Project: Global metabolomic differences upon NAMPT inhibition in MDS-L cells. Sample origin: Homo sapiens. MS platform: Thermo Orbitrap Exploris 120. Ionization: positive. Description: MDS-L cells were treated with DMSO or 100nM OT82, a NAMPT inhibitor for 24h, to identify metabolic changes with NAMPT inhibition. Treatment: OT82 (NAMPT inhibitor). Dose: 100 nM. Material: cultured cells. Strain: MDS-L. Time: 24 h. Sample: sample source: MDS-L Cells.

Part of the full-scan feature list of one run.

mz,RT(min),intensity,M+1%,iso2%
263.684,1.74,1.4e5,-,-
100.513,1.74,3.7e4,-,-
217.105,1.75,4.8e5,-,-
621.319,1.75,4.8e5,-,-
831.090,1.75,4.5e5,-,-
712.650,1.75,4.1e5,-,-
830.589,1.75,3.4e5,160,-
232.154,1.75,2.7e5,-,-
623.444,1.75,2.7e5,-,-
195.123,1.75,2.2e5,-,-
623.193,1.75,1.9e5,-,-
831.424,1.75,1.2e5,-,-
267.784,1.75,1.1e5,-,-
324.420,1.75,9.5e4,-,-
166.086,1.75,8.3e4,-,-
192.138,1.75,8.0e4,-,-
334.479,1.75,6.9e4,-,-
324.822,1.75,4.7e4,-,-
267.384,1.75,4.2e4,-,-
242.175,1.75,4.1e4,-,-
100.112,1.75,4.0e4,-,-
222.112,1.75,4.0e4,-,-
217.998,1.75,3.4e4,-,-
173.081,1.75,3.0e4,-,-
711.933,1.75,2.1e5,60,-
623.569,1.75,2.0e5,-,-
712.793,1.75,1.8e5,-,-
826.429,1.75,1.0e5,-,-
705.796,1.75,9.9e4,-,-
324.621,1.75,9.0e4,-,-
302.886,1.75,4.3e4,-,-
200.991,1.75,3.9e4,-,-
150.458,1.75,3.5e4,-,-
314.092,1.75,1.8e5,-,-
826.262,1.75,1.2e5,-,-
299.695,1.75,5.7e4,-,-
296.593,1.75,5.1e4,-,-
304.865,1.75,5.0e4,-,-
317.882,1.75,4.6e4,-,-
259.180,1.75,4.1e4,-,-
135.970,1.75,3.6e4,-,-
292.192,1.76,3.9e5,-,-
256.175,1.76,3.5e5,-,-
290.591,1.76,3.3e5,-,-
292.443,1.76,3.0e5,-,-
284.207,1.76,1.7e5,-,-
389.253,1.76,1.7e5,54,-
146.118,1.76,9.4e4,-,-
347.628,1.76,8.4e4,-,-
337.054,1.76,6.9e4,-,-
434.032,1.76,4.8e4,-,-
441.189,1.76,4.0e4,-,-
294.861,1.76,4.5e5,60,-
362.987,1.76,1.9e5,-,-
347.427,1.76,1.6e5,-,-
117.960,1.76,1.5e5,-,-
176.074,1.76,1.4e5,-,-
441.788,1.76,1.1e5,-,-
275.110,1.76,1.0e5,-,-
92.504,1.76,3.7e4,-,-
300.700,1.77,1.2e5,-,-
111.039,1.77,7.5e4,-,-
138.055,1.77,3.9e4,-,-
157.084,1.77,2.7e5,-,-
328.203,1.77,1.7e5,-,-
313.397,1.77,1.7e5,-,-
313.598,1.77,1.6e5,-,-
158.986,1.77,1.1e5,-,-
426.218,1.77,1.1e5,-,-
115.076,1.77,1.1e5,-,-
139.988,1.77,1.0e5,-,-
157.989,1.77,7.5e4,-,-
116.524,1.77,6.7e4,-,-
231.120,1.77,5.3e4,-,-
173.030,1.77,4.0e4,-,-
115.964,1.78,3.3e5,-,-
156.991,1.78,2.7e5,-,-
112.520,1.78,1.6e5,-,-
342.875,1.78,1.3e5,-,-
180.102,1.78,1.2e5,-,-
99.081,1.78,1.1e5,-,-
135.102,1.78,9.2e4,-,-
80.050,1.78,8.0e4,-,-
112.518,1.78,6.4e4,-,-
185.081,1.78,4.2e4,-,-
332.872,1.78,2.9e5,-,-
349.183,1.78,2.6e5,-,-
327.201,1.78,2.1e5,-,-
225.110,1.78,1.0e5,-,-
659.671,1.79,4.8e5,-,-
316.212,1.79,3.4e5,-,-
659.594,1.79,3.2e5,-,-
766.623,1.79,3.1e5,-,-
393.210,1.79,2.0e5,-,-
109.522,1.79,1.7e5,-,-
952.523,1.79,4.5e5,-,-
857.672,1.79,4.5e5,-,-
952.633,1.79,4.4e5,-,-
714.977,1.79,4.2e5,-,-
659.826,1.79,4.2e5,-,-
659.747,1.79,4.1e5,-,-
779.337,1.79,4.1e5,-,-
779.884,1.79,4.0e5,-,-
712.079,1.79,3.1e5,-,-
952.410,1.79,2.9e5,118,-
766.855,1.79,2.3e5,-,-
952.855,1.79,2.2e5,-,-
766.701,1.79,2.0e5,-,-
910.167,1.79,1.9e5,-,-
131.534,1.79,1.1e5,-,-
932.885,1.79,2.9e5,-,-
932.942,1.79,2.4e5,-,-
739.636,1.79,2.3e5,-,-
357.214,1.79,2.2e5,-,-
739.576,1.79,1.6e5,-,-
933.059,1.80,3.6e5,-,-
933.178,1.80,2.6e5,-,-
933.002,1.80,2.5e5,-,-
881.334,1.80,2.1e5,-,-
893.678,1.81,3.9e5,-,-
757.504,1.81,3.5e5,-,-
829.845,1.81,3.0e5,-,-
797.214,1.81,4.7e5,-,-
796.949,1.81,4.5e5,-,-
829.916,1.81,4.3e5,-,-
721.195,1.81,4.0e5,-,-
797.055,1.81,3.7e5,-,-
757.402,1.81,3.6e5,-,-
754.928,1.82,4.4e5,-,-
114.092,1.82,3.0e5,-,-
800.191,1.82,2.1e5,-,-
213.110,1.83,4.6e5,-,-
566.428,1.83,4.3e5,-,-
210.110,1.83,3.6e5,-,-
890.769,1.83,3.3e5,-,-
145.050,1.83,2.8e5,-,-
721.241,1.83,4.6e5,-,-
89.008,1.83,2.6e5,-,-
113.096,1.84,3.0e5,-,-
213.142,1.84,4.6e5,-,-
119.086,1.84,3.9e5,-,-
111.117,1.84,3.0e5,-,-
199.988,1.84,2.4e5,-,-
946.185,1.84,2.0e5,-,-
343.212,1.84,3.2e5,-,-
721.290,1.84,2.5e5,-,-
285.131,1.84,2.3e5,-,-
73.065,1.85,1.8e5,-,-
240.181,1.85,4.1e5,-,-
245.136,1.85,3.0e5,-,-
77.999,1.85,3.0e5,-,-
127.039,1.85,2.9e5,-,-
90.008,1.85,2.8e5,-,-
118.086,1.85,2.7e5,-,-
361.222,1.85,2.1e5,-,-
183.102,1.85,1.3e5,-,-
257.168,1.86,1.7e5,-,-
169.086,1.86,1.5e5,-,-
144.066,1.86,1.2e5,-,-
126.055,1.86,1.2e5,-,-
76.039,1.86,1.1e5,-,-
155.107,1.86,9.7e4,-,-
117.960,1.86,3.6e5,-,-
355.064,1.86,2.6e5,-,-
321.131,1.86,2.3e5,-,-
200.972,1.86,1.3e5,-,-
87.004,1.86,1.3e5,-,-
112.967,1.86,1.3e5,-,-
194.115,1.87,3.8e5,-,-
209.115,1.87,2.1e5,-,-
172.133,1.87,2.0e5,-,-
111.969,1.87,1.4e5,-,-
271.115,1.87,1.3e5,-,-
98.984,1.87,1.2e5,-,-
295.115,1.87,9.6e4,-,-
94.045,1.87,3.1e5,-,-
90.008,1.87,2.9e5,-,-
496.340,1.87,1.3e5,-,-
154.967,1.87,1.0e5,-,-
181.988,1.87,8.9e4,-,-
265.105,1.88,1.5e5,-,-
375.099,1.88,1.2e5,-,-
79.021,1.88,1.2e5,-,-
405.239,1.88,1.1e5,-,-
155.992,1.88,1.0e5,-,-
237.109,1.88,9.1e4,-,-
213.112,1.88,8.5e4,-,-
185.983,1.88,8.5e4,-,-
112.520,1.88,4.2e5,-,-
84.044,1.88,1.4e5,-,-
137.133,1.89,4.7e5,-,-
100.076,1.89,3.7e5,-,-
145.122,1.89,3.7e5,-,-
186.222,1.89,1.6e5,-,-
311.146,1.89,1.1e5,-,-
124.039,1.89,1.0e5,-,-
284.058,1.89,1.4e5,-,-
441.246,1.89,1.1e5,-,-
183.988,1.89,8.2e4,-,-
187.126,1.89,6.1e4,-,-
